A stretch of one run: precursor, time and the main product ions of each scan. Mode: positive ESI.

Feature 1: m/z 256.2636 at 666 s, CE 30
{107.9048 27 | 111.0447 35 | 238.0553 31 | 238.0879 28 | 256.2643 100}

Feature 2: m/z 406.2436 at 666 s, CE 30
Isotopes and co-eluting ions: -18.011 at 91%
{64.5635 95 | 75.8970 91 | 223.8739 96 | 382.0446 100}

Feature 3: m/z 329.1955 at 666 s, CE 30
{50.0363 94 | 50.1741 95 | 54.8862 100 | 235.7863 99}

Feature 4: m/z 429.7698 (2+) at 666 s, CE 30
{179.0417 41 | 180.2594 35 | 198.3835 41 | 238.3129 36 | 265.1006 35 | 324.1083 47 | 332.9429 37 | 341.1808 100 | 347.1620 38 | 518.3628 60}

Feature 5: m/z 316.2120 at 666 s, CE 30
{51.5710 78 | 57.4903 85 | 82.2245 81 | 184.6968 77 | 256.5669 75 | 316.2149 100}

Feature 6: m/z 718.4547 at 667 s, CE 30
{84.0258 10 | 101.9368 11 | 170.0583 21 | 184.0735 36 | 222.1346 10 | 364.8131 11 | 460.9392 10 | 537.3897 10 | 549.4861 100 | 589.5161 13 | 658.8740 12}

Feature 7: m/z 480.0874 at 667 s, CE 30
{69.8212 90 | 94.3537 88 | 268.7692 86 | 303.4254 100 | 387.4037 94 | 431.4819 85}

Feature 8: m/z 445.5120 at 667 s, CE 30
{52.2502 69 | 55.5344 76 | 60.5918 95 | 89.3871 80 | 233.8648 100}

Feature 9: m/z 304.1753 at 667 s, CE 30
{50.9220 96 | 51.1314 80 | 59.4812 90 | 59.7415 100 | 61.7791 99 | 61.7828 90 | 167.5329 88 | 178.0002 92}

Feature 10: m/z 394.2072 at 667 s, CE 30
{64.9677 100 | 80.1993 100 | 109.5443 83 | 171.6577 92}

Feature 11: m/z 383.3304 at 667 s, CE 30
{99.1354 30 | 149.0957 25 | 211.8773 22 | 383.3310 100}

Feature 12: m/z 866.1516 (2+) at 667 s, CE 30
{180.2735 20 | 184.0735 100 | 488.9561 19 | 1435.2189 27 | 1581.6018 22}

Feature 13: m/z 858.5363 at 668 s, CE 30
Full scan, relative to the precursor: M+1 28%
{162.9560 100 | 184.0733 45 | 799.4645 97 | 858.5334 30}

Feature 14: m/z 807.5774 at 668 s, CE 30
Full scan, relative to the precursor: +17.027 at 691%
{86.0962 3 | 184.0732 100}

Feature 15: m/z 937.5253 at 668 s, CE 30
{184.0732 100 | 192.0807 4 | 300.0132 9 | 301.0126 9 | 353.2179 4 | 524.3141 10 | 820.5897 7}

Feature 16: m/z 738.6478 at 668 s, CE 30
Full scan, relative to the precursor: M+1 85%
{120.1105 4 | 135.8925 5 | 184.0732 100}

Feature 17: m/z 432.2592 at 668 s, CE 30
{62.5298 94 | 90.1898 94 | 115.6562 91 | 119.4310 90 | 130.1568 96 | 170.5627 98 | 206.4841 100 | 401.4211 97 | 428.4114 96}

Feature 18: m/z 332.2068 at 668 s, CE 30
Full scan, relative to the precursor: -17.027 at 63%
{51.3385 94 | 70.1836 91 | 153.2614 89 | 164.3454 100 | 179.3269 100 | 210.8386 85 | 277.1768 83 | 312.0340 82}

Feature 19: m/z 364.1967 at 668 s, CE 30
{64.4795 98 | 84.2056 90 | 110.9802 92 | 142.9069 100 | 181.3096 90}

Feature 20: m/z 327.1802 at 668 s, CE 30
{53.7877 95 | 87.7493 100 | 98.6836 96}

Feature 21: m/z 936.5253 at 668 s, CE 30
{184.0729 44 | 300.0141 100 | 372.8688 23 | 524.3174 40 | 871.4867 27}

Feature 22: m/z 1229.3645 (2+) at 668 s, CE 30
{184.0732 100 | 201.6481 13 | 524.3092 16 | 659.5042 14 | 783.4947 21 | 818.5670 16 | 842.5657 22 | 1566.8042 18 | 1604.3541 13}

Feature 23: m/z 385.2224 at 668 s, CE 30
{97.0646 100 | 109.0645 62 | 120.9561 58 | 152.8888 60 | 182.0922 62}

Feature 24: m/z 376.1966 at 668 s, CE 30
{80.9778 92 | 112.5191 100 | 117.8487 82}

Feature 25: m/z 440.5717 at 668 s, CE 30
{83.1846 85 | 165.2281 87 | 283.0972 84 | 284.1666 100}

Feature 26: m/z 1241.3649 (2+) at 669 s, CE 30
{184.0730 100 | 242.2611 5 | 518.3606 9 | 524.3141 14 | 581.5413 7 | 615.8347 6 | 636.5027 6 | 659.5024 35 | 659.6260 6 | 660.5010 10 | 783.4942 15 | 784.4984 8 | 820.5878 12 | 842.5686 30 | 843.5748 11 | 847.3177 6}

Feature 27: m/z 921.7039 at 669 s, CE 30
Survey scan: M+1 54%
{126.0243 32 | 158.0034 31 | 184.0743 100 | 340.3911 36 | 581.0737 36 | 737.0529 34}

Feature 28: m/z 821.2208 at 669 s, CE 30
{86.0963 3 | 184.0733 100 | 185.0766 4}

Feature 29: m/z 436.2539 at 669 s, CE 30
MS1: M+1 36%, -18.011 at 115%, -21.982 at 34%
{85.1992 77 | 104.2951 78 | 127.4275 75 | 132.2244 74 | 149.0242 100}

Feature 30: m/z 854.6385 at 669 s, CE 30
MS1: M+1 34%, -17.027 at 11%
{160.3395 6 | 165.1008 6 | 184.0733 100 | 248.0322 6}

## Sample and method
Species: Caenorhabditis elegans
Instrument: Thermo Orbitrap ID-X Tribrid
Method: positive mode lipidomics, C18
Time: day 1 adult
Medium: NGM plates with OP50, 51 mM NaCl
Genotype: wild type
Material: whole worms (day 1 adults)
Run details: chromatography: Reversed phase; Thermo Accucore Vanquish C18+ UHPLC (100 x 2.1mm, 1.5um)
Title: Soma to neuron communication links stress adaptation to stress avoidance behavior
